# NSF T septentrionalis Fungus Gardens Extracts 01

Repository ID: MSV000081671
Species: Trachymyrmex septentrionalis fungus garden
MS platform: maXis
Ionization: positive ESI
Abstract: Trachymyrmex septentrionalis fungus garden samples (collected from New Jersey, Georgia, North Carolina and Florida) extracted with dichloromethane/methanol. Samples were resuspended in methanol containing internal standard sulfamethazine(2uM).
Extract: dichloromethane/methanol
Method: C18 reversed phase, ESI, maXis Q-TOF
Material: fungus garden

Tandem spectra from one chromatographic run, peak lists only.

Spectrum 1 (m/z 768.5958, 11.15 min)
             m/z    Abundance [%]
        184.0718               10
        192.0600               12
        195.0010               15
        210.0773               33
        238.1366               11
        246.0994               10
        350.1996               38
        396.2791               19
        424.2696              100
        425.2734               15
        442.2834               21
        451.3484               10
        452.3388               11
        480.3319               48
        480.3835               14
        481.3322               39
        499.2925               12
        508.3969               10
        528.2585               10
        541.4327               14
        555.4052               12
        604.5359               34
        621.5818               14
        625.5027               11
        626.5206               19
        638.4409               10
        683.4140               19
        705.3943               30
        706.4075               31
        706.5173               10
        707.4255               11
        713.4908               11
        719.5063               12
        727.4867               10
        765.5503               56
        766.5425               61

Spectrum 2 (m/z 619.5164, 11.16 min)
             m/z    Abundance [%]
        191.1433               11
        208.1243                6
        222.0765               17
        241.2027                8
        247.2121               21
        285.0089                9
        286.0139               13
        287.0010               10
        322.2000               14
        330.1393                8
        336.3410               16
        340.2916               13
        345.1861                8
        355.0613               10
        359.0727               10
        387.2264                8
        389.2544               13
        412.1737               10
        446.9799                9
        479.2884                7
        488.3243               11
        505.3893               11
        505.4234               10
        506.3629               11
        541.1604                6
        557.4135                9
        559.5167               13
        569.2725               17
        573.3512                8
        597.5350               13
        601.5629                7
        605.5465               13
        616.1401               27
        616.4661               14
        617.1305               29
        617.4704              100

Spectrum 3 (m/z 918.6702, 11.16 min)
             m/z    Abundance [%]
        205.1376                6
        248.1412                7
        255.0132                6
        296.1094                8
        308.2606                9
        309.2651               13
        332.0408                9
        335.2025                7
        445.2734               10
        463.2692               10
        520.3853                6
        555.0581                6
        566.9827                8
        575.4010               11
        579.3235                9
        598.4622                8
        638.4918                8
        650.4394                6
        700.5484                8
        705.3983                8
        705.5319                6
        706.4056                7
        754.5692                7
        786.5359                8
        789.5430                7
        795.4525                6
        804.5452                7
        843.5313                7
        878.6686                7
        914.7068                6
        915.6935               15
        915.8471               10
        916.5899                8
        916.6663               15
        916.7153               14
        918.6667              100

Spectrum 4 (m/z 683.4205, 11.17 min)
             m/z    Abundance [%]
        215.1037                9
        235.0614                8
        239.1361               12
        261.1291                9
        277.3419                9
        303.2223                8
        305.1089                9
        305.2842               10
        327.0813               34
        328.0849               14
        338.2422                8
        353.0965               20
        354.1128                7
        373.3034                8
        383.3159                9
        432.1341               13
        453.2158               74
        454.2206               22
        455.2137               12
        479.2309              100
        480.2306                8
        481.2560                9
        503.3181                8
        518.3472               11
        551.3270               17
        557.2805               43
        558.2833               17
        575.4212                8
        579.3634               97
        580.3564               41
        581.3655               12
        605.3676               75
        606.3651               28
        607.3827               11
        681.5609                8
        683.4129               60

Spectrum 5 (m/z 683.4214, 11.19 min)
             m/z    Abundance [%]
        239.0475               11
        246.1035               10
        271.2397               11
        282.2826                9
        285.2300               12
        325.3088               15
        327.0737               23
        330.1946               11
        353.0964               46
        354.1125                8
        359.0292               13
        385.1674                9
        385.3516                8
        423.0179               11
        431.1379               26
        453.2175               99
        454.2196                8
        479.2347               76
        480.2316               31
        519.2524                9
        551.3298               13
        552.3632                9
        557.2822               67
        558.2808               21
        579.3605               45
        580.3597               35
        581.3748               14
        605.3732              100
        606.3741               41
        607.3781                8
        615.4912               16
        664.4556               16
        679.4713                9
        680.4568               17
        681.5252                9
        683.4185               95

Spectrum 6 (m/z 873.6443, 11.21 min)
             m/z    Abundance [%]
        192.1282                4
        195.1398                5
        213.0261                4
        215.0692                3
        250.9503                3
        251.9374                3
        255.0612                5
        266.9146               11
        275.9702                4
        307.2667                3
        308.2719               16
        309.2641                7
        309.8129                3
        332.2635                4
        340.9364                7
        369.2269                3
        375.2259                3
        412.2304                4
        487.3172                3
        522.3016                4
        531.2355                3
        532.4763                3
        593.2731                3
        629.4510                4
        689.2750                4
        702.3137                3
        704.5007                3
        708.2563                3
        747.5176                3
        806.5708                5
        806.7156                3
        807.5767                6
        816.6046                4
        870.6801                5
        871.6386                7
        873.6427              100

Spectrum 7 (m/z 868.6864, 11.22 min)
             m/z    Abundance [%]
        289.2494                4
        290.2531                6
        307.2618              100
        308.2647               29
        311.0863                5
        367.1449                5
        395.3048                9
        435.2537                4
        459.1704                6
        524.3734                4
        566.3746                5
        623.4976                5
        742.4129                5
        747.4810                5
        807.5731                6
        866.5208                5

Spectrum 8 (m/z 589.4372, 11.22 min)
             m/z    Abundance [%]
        191.1767               10
        269.1929                7
        299.1926                7
        305.0303                8
        309.1199               20
        310.1272                7
        365.1312                6
        420.3666                4
        424.3138                7
        449.2738               57
        450.3028               12
        451.3098                6
        457.3574                6
        474.3438                7
        508.3864                7
        532.4731                9
        575.0220                7
        586.5284                7
        587.3434                4
        587.5391               33
        589.4401              100

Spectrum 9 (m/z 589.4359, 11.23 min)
             m/z    Abundance [%]
        203.1733               14
        239.1797               19
        249.1964                6
        253.0563               13
        266.2110               16
        283.1546               10
        283.2625               13
        289.1591               13
        297.2856               10
        310.1186               12
        313.2104               14
        327.3317               13
        370.2749               15
        393.2238                7
        434.2935                8
        449.2779              100
        450.2859               24
        451.2863               17
        505.0055               12
        569.9804                6
        579.4930               12
        586.4034               16
        587.3033                8
        587.4548               12
        587.5412               33
        587.8000                9
        589.4410               96

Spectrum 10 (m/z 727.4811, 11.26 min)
             m/z    Abundance [%]
        188.9647                4
        199.0708                6
        207.1285                4
        220.0580                5
        221.1189                4
        233.1820                5
        297.2763                5
        326.2282                4
        327.0759                3
        349.1833                6
        389.0742                3
        391.3052                4
        429.2755                4
        430.3047                4
        454.2398                6
        467.2123                4
        479.2478                5
        515.3902                4
        535.2468                4
        538.3936                5
        600.4136                6
        601.3718                3
        604.5350                4
        611.5565                4
        627.5385                4
        640.5297                4
        651.4325                4
        680.4693                6
        685.4268                8
        686.4316                3
        688.3932                4
        706.5107                7
        723.5529                4
        724.5106                4
        725.5502                4
        727.4807              100

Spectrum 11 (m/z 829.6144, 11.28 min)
             m/z    Abundance [%]
        181.0872                2
        231.1049                3
        231.2089                3
        238.0315                2
        256.0334                3
        265.1207                3
        265.2108                3
        278.1133                3
        278.1431                4
        295.0966                2
        350.1911                4
        351.2137                3
        368.2237                3
        390.2912                2
        441.2570                3
        475.3770                3
        480.3360                5
        481.3470                2
        546.9828                2
        552.2598                2
        605.0319                2
        610.4634                3
        627.4980                2
        643.4335                3
        673.3603                3
        698.5116                3
        710.5444                2
        720.3494                3
        765.5283                3
        775.5842                3
        778.9741                3
        811.4016                2
        825.6577                3
        827.7021                2
        827.7855                2
        829.6148              100

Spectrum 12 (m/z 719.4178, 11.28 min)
             m/z    Abundance [%]
        192.1476                7
        237.1014                5
        262.1383                5
        309.2730                5
        319.0966                5
        333.2401                6
        364.2426                5
        391.3149                5
        401.3208                5
        448.3151                5
        461.2042                5
        495.2563                5
        555.3988                6
        555.4333                5
        563.4596                6
        576.3166                5
        577.5226               17
        579.3691               13
        580.3746                5
        596.2833                5
        599.4976                5
        600.5218                5
        606.4731                5
        617.5588                4
        621.4922                5
        670.3190                5
        698.4462                5
        699.4385                6
        700.4652                6
        705.4991               20
        706.5093                7
        716.4399                5
        716.5480                6
        716.7919                5
        717.3917                6
        719.4222              100

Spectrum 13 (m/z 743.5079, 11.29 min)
             m/z    Abundance [%]
        383.3532                4
        603.5443                7
        604.5345                5
        685.5452              100
        686.5579               28
        687.4443                5
        687.5583                8
        740.4801                5
        741.5059               26
        741.5801                6
        743.5015                5

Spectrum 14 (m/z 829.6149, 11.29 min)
             m/z    Abundance [%]
        223.0668                7
        269.2400                5
        282.0618                4
        295.1496                5
        308.2663                7
        355.0689                7
        398.2261                7
        491.4310                7
        492.1719                6
        521.3403                8
        583.3311                5
        587.0091                5
        588.5092                6
        591.5010                4
        607.3968                7
        632.4416                4
        643.3512                6
        658.4647                4
        675.7536                5
        699.4714                5
        702.4669                7
        705.4036                5
        713.5854                7
        722.4953                4
        726.1689                5
        763.4062                5
        764.4222                4
        772.5219                4
        817.0638                4
        826.5128                4
        826.7244                7
        827.4727                6
        827.6157               10
        827.7027                4
        827.8129                5
        829.6149              100

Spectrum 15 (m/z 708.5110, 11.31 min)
             m/z    Abundance [%]
        439.2060                6
        495.2648               46
        496.2697               21
        551.3258              100
        552.3322               28
        553.3350                6
        579.3619                7
        607.3905               67
        608.3928               25
        663.4522               11
        664.4499               13
        705.4072               16
        705.4868                4
        706.4059                6

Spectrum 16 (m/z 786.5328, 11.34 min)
             m/z    Abundance [%]
        184.0747               51
        185.0799                6
        439.1995                7
        495.2646               40
        496.2702               18
        551.3273              100
        552.3310               26
        553.3267                8
        607.3887               72
        608.3951               28
        609.3917               11
        663.4506               30
        664.4545               17
        765.3944                4
        783.8441                6

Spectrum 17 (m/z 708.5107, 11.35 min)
             m/z    Abundance [%]
        495.2609               43
        496.2646               16
        497.2651                7
        551.3296              100
        552.3290               54
        553.3174                5
        553.3483                9
        607.3916               92
        608.3924               33
        609.3867               11
        647.4221                5
        663.4526               29
        664.4503               12
        687.4389               13
        688.4374                7

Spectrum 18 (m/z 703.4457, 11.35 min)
             m/z    Abundance [%]
        263.1262                9
        551.3262               15
        579.3694               15
        607.4091                6
        685.4352              100
        686.4369               83
        687.4412               11
        701.4097               12

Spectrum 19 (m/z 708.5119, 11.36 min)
             m/z    Abundance [%]
        439.2032                6
        495.2665               45
        496.2699               19
        497.2724                9
        551.3280               99
        552.3273               49
        553.3292                7
        579.3547                5
        607.3884              100
        608.3940               32
        609.4042                5
        647.4184                5
        663.4522               33
        664.4552               13
        665.4603                7
        687.4370                7
        688.4409                5
        705.5161                7

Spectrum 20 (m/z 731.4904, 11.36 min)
             m/z    Abundance [%]
        331.2581                5
        495.2673               15
        551.3305               20
        552.3322                7
        607.3919               11
        630.4913                4
        647.4232               15
        648.4243               12
        663.4576                8
        664.4453                4
        668.4916                5
        685.4407                6
        686.4458               53
        687.4407              100
        687.5977                5
        688.4468               21
        691.4145               12
        692.3997                4
        705.4465                4
        720.3799                9
        721.3304                5
        722.3882                8
        727.4624                6
        728.4846               30

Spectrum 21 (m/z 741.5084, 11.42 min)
             m/z    Abundance [%]
        177.1614                2
        186.0853                2
        189.1596                3
        191.0683                2
        195.1308                2
        217.1959                2
        231.1937                2
        259.2410                4
        307.1677                3
        309.1360                7
        313.1148                2
        389.2440                2
        463.3662                2
        464.2811                3
        486.0182                2
        490.3817                3
        497.3600                2
        556.2531                2
        557.3223                2
        577.4765                3
        597.4744                2
        599.5028                4
        600.5576                3
        603.5345                5
        612.4906                2
        615.3942                2
        619.4025                2
        663.3479                2
        685.4358               10
        686.4448                3
        695.5359                2
        697.4421                3
        697.4924                2
        739.4738               10
        739.5521                3
        741.5052              100

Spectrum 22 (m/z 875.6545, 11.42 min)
             m/z    Abundance [%]
        209.1636                3
        215.1119                3
        215.1570                3
        216.1711                3
        217.1015               12
        221.0745                4
        255.2290                3
        277.9574                3
        282.0538                3
        296.0854                6
        311.2935                3
        313.0995                3
        331.2499                3
        475.4477                5
        491.3448                3
        575.3848                3
        615.4449                3
        617.2805                3
        623.5123                5
        641.4646                3
        665.4932                4
        703.4869                3
        727.4882                3
        747.4876                9
        763.5187                6
        795.5796                3
        806.5475                3
        807.5992                3
        808.5859                3
        814.5182                3
        860.0331                3
        872.1599                3
        872.5764                3
        873.1659                2
        873.6493               46
        875.6552              100

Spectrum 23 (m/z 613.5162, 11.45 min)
             m/z    Abundance [%]
        178.0740                8
        213.1671               15
        231.1515               13
        235.1768               19
        235.2146               10
        239.0879               12
        281.0497               14
        283.1375               12
        284.1443                8
        286.9987               12
        300.1886               11
        301.1079               11
        306.9239               11
        355.0678               21
        357.0646               12
        357.2744                6
        359.2850                8
        385.3169               17
        401.9762                6
        403.3330               14
        404.3150                7
        500.2934                4
        515.4428                4
        521.4858                7
        546.5080                6
        559.4909                5
        595.4079                6
        596.6065                9
        610.4292                6
        610.5072               13
        611.3878               17
        611.4354               10
        611.5460              100

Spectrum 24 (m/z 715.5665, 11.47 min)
             m/z    Abundance [%]
        213.1959               28
        308.2993               14
        314.3022               20
        320.2374               17
        322.2379               14
        353.1071               29
        377.3247               29
        381.3434               24
        403.3372               15
        431.1371               16
        433.3106               58
        435.0414               17
        435.3216              100
        436.3239               41
        477.3079               22
        479.2390               16
        493.2740               18
        547.2855               15
        561.4551               15
        575.5106               15
        576.4881               14
        578.5176               21
        593.3911               62
        619.4031               30
        620.4030               14
        645.5427               19
        652.4299               21
        656.3997               13
        659.5381               17
        675.5035               13
        697.4412               96
        697.5767               14
        698.4243               21
        699.4550               38
        713.4767               14
        715.5591               90

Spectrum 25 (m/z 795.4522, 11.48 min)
             m/z    Abundance [%]
        203.1038                2
        265.1618                2
        291.2097                3
        310.3119                2
        311.2950                2
        312.2992                2
        381.1505                2
        381.1936                2
        515.3706                2
        551.3296                3
        566.3309                2
        569.3345                2
        571.2798                3
        611.5715                3
        629.2650                3
        670.4010                5
        679.4857                3
        696.4572                2
        720.4511                2
        727.4962                2
        729.5172                3
        732.5074                2
        735.3944                2
        736.0192                2
        736.6283                3
        737.5991                2
        738.5107                2
        741.5137                3
        755.4514                2
        774.4515                3
        775.4796                4
        778.5463                2
        792.5382                2
        793.4991                2
        793.5941                3
        795.4556              100

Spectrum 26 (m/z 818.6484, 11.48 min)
             m/z    Abundance [%]
        175.1266                4
        215.1629                4
        225.1679                4
        297.2817                5
        308.1422                4
        323.1481                8
        331.2118                5
        420.9897                4
        492.3252                4
        504.3931                8
        525.3663                5
        544.2546                5
        551.3967                5
        552.3965                4
        563.3964                5
        594.3892                7
        605.5535                7
        622.4875                4
        647.3438                4
        662.5356               11
        663.5417                8
        664.5509                4
        669.4424                3
        706.5287               17
        708.5105                4
        714.4818                6
        724.5536                4
        729.5230                4
        730.5505                5
        757.6057                6
        815.0556                7
        815.5833                4
        815.6430                4
        816.5694                4
        816.6048                9
        818.6490              100

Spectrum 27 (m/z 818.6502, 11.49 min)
             m/z    Abundance [%]
        278.1340                4
        283.0491                4
        288.1334                4
        306.1276                7
        324.1571                6
        389.2490                4
        404.2429                5
        474.3471                4
        485.1800                4
        502.3598                5
        505.3394                6
        550.4070                9
        595.3328                4
        605.5626                5
        660.5134               11
        661.5202                5
        662.5324               12
        663.5361                7
        664.5571                6
        685.4199                4
        700.5645                4
        706.5480                8
        707.5215               11
        708.5507                4
        729.5159                5
        737.4915                5
        760.4619                5
        774.4630                4
        786.0078                5
        801.6038                5
        815.0397                8
        815.5593                4
        815.6710                5
        816.0914                4
        816.6328                4
        818.6432              100

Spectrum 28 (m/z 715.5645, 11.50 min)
             m/z    Abundance [%]
        196.1074               14
        223.1507               19
        251.0943               18
        305.2376               17
        341.2657               13
        351.2016               14
        379.3433               17
        380.3289               12
        433.3032               40
        434.3258               13
        435.3228              100
        435.3714               19
        436.2122               14
        436.3242               30
        456.2252               17
        467.2291               14
        479.1425               17
        479.2311               14
        571.3004               20
        577.5163               36
        593.3663               38
        594.3659               19
        619.3887               21
        674.9977               13
        683.5197               13
        695.6179               16
        697.4349               34
        698.4299               17
        699.4340               17
        701.6036               13
        712.0325               17
        712.5481               13
        713.4697               15
        713.5712               22
        713.9263               14
        715.5641               58

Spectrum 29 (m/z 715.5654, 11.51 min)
             m/z    Abundance [%]
        225.1164                7
        225.2166                8
        241.1037                9
        242.1086                8
        242.2870               10
        258.1693                9
        282.2708                8
        317.2102               12
        327.0704                8
        354.0948                9
        377.3144                8
        395.3496                9
        404.2293                8
        433.3003               25
        435.3216               63
        436.3207               35
        461.2204               21
        461.3088                9
        479.2278               15
        480.2513                8
        481.2416               13
        532.3477                8
        567.3905                8
        571.3022               12
        593.3745               26
        603.4079               12
        619.4305                9
        645.5355                8
        668.4059                8
        672.4353                8
        696.6533                9
        697.4387               37
        698.4434               26
        713.4513               11
        713.5921               24
        715.5616              100

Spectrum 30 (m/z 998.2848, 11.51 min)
             m/z    Abundance [%]
        221.0834               10
        223.0615                9
        239.0938               13
        266.9957                7
        281.0512               12
        285.0055               25
        286.0077                8
        297.0812               12
        299.0613               69
        300.0537               11
        309.2772                6
        337.1243                9
        342.0195                6
        343.0198                5
        355.0715              100
        356.0683               50
        357.0715               15
        359.0257               41
        359.0768                6
        360.0321                6
        361.0236               13
        371.1011               37
        372.1045               20
        373.0891               10
        374.0887                7
        392.1685                7
        415.0365                6
        429.0880               41
        430.0798               12
        431.0832               12
        434.1780               14
        445.1156                8
        503.1140               12
        668.9619                7
        995.7292               11
        996.6106                7

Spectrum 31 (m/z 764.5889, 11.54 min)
             m/z    Abundance [%]
        184.0766                7
        185.0828                7
        220.1292                5
        245.2216                6
        295.2643                5
        380.2026                5
        382.2161                5
        441.2711                5
        448.3400                6
        454.2319                5
        494.3472               10
        506.2710                5
        543.3802                4
        603.5438                7
        606.4766                9
        607.4819                8
        625.5304                7
        626.5214                4
        632.4429                6
        649.4610                5
        650.4639                7
        651.4686               11
        653.4661                5
        689.4929                6
        705.5036                6
        706.5172                7
        706.6288              100
        707.6395               42
        708.6395               15
        709.6567                4
        723.4896                6
        724.5010                6
        761.5397                4
        761.6191                7
        762.5839               72
        763.0288                6

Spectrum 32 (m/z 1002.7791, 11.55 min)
             m/z    Abundance [%]
        285.0085                8
        297.0817                5
        299.0604                7
        300.0649                9
        307.2625              100
        308.2676               13
        309.2775               85
        310.2789               10
        311.2816                4
        337.1215                7
        341.0120                6
        351.2906               10
        353.3019                6
        355.0681               17
        356.0735                6
        357.0657                4
        358.0582               11
        359.0258                5
        360.0338                4
        361.0299                4
        373.0894                9
        393.1837                5
        429.0833               11
        430.0926                7
        431.0955                6
        439.3469                4
        445.1198                7
        657.4982                4
        998.7221                6
       1000.7072               19
       1002.7798               15

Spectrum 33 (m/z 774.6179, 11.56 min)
             m/z    Abundance [%]
        175.1504                6
        225.0423                9
        253.1266                5
        329.1076                4
        341.1725                5
        426.2554                5
        433.3278                4
        435.3156                6
        511.1594                4
        549.4106                7
        576.3634                5
        649.4417                4
        706.6273              100
        707.4752                4
        707.6361               80
        708.6394               19
        715.5684                7
        717.5631                5
        722.5627               11
        728.5989                9
        756.4815                5
        770.5276                5
        772.5840                8

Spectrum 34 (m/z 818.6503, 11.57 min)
             m/z    Abundance [%]
        215.0701                3
        221.0854                3
        234.1525                3
        249.0690                4
        250.0803                4
        295.0828                6
        308.1476                3
        313.0936                9
        323.1441                3
        324.1423                6
        438.2843                4
        481.3825                4
        504.4005                3
        550.4227                4
        551.4172                4
        576.3912                5
        603.5475                3
        605.5633                4
        661.5214                3
        662.5332                6
        662.6017                3
        663.5477                6
        669.3997                4
        685.5251                3
        705.4535                6
        706.5184               17
        706.6272               13
        706.7505                3
        707.4721               11
        708.5027                3
        762.6208                4
        814.5565                5
        815.5774                3
        815.6392                4
        816.6297                3
        818.6484              100

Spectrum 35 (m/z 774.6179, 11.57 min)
             m/z    Abundance [%]
        295.2017                4
        319.1517                6
        666.6475                4
        706.6319              100
        707.6342               35
        708.6391               10
        715.5699                7
        717.8211                5
        721.5192                4
        728.6150                6
        771.6443                5
        772.5764                5
        774.6281                5

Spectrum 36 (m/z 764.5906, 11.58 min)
             m/z    Abundance [%]
        336.2153                5
        382.2133                4
        448.3389                6
        606.4648               12
        607.4886                8
        625.5212                4
        650.4607               14
        651.4704                4
        706.6276              100
        707.6302               35
        708.6398                7
        723.4974                5
        762.5867               52
        764.5958               14

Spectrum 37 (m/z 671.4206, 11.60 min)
             m/z    Abundance [%]
        196.0682                6
        212.0540                7
        283.1393                4
        286.1435                5
        296.2054                5
        317.1950                4
        337.1083                3
        377.3124                4
        387.3085                4
        394.3145                4
        403.3179                6
        413.3171                5
        414.2747                6
        443.3491                5
        446.9772                4
        451.2257                5
        531.5020                3
        553.4529                5
        611.4412                3
        612.4493                3
        613.3867                5
        613.5453                3
        615.5756                8
        616.5751                9
        623.4850                5
        649.4277                4
        652.4425                3
        667.7792                5
        668.4496                5
        668.5738               10
        669.3174                4
        669.3830                4
        669.4373                7
        669.4888                3
        669.5464               14
        671.4172              100

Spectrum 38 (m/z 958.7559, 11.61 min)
             m/z    Abundance [%]
        307.2635              100
        308.2650               20
        309.2786               89
        310.2826               19

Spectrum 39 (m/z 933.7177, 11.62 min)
             m/z    Abundance [%]
        205.1516               10
        283.2668               24
        289.2425                8
        307.2589               15
        311.2910                8
        319.2283                8
        333.1571                8
        337.2711                8
        352.1728                7
        575.3994               23
        577.3767                9
        597.4818               10
        616.4783                7
        637.5021                8
        646.3154                8
        705.5370               12
        706.5236                7
        706.6326               16
        752.9808                8
        806.6145               11
        808.1594               10
        818.5563                7
        837.1080                9
        869.6762                8
        871.6328                8
        873.9697                9
        877.7272               18
        878.7294               13
        929.6985               18
        930.6057               11
        930.6962               17
        931.1747                7
        931.4935                9
        931.6353               40
        931.7103               19
        933.7136              100

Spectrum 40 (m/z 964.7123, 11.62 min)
             m/z    Abundance [%]
        270.2544                4
        307.2552                7
        308.2647                6
        309.2763               11
        310.2812               14
        311.2801                3
        329.2025                3
        337.2441                3
        345.1552                3
        409.2345                3
        487.2043                2
        525.0189                2
        525.2188                4
        541.4357                2
        575.4077                3
        576.3240                3
        677.2804                2
        681.5525                3
        720.4713                3
        833.6058                2
        851.7034                3
        861.3526                3
        877.7114                3
        903.7261                9
        904.7571                4
        907.7733                5
        908.7744                9
        919.7380                3
        947.2116                2
        960.1426                5
        960.7075                2
        961.7050                7
        962.6155                3
        962.7211                4
        963.1185                3
        964.7118              100
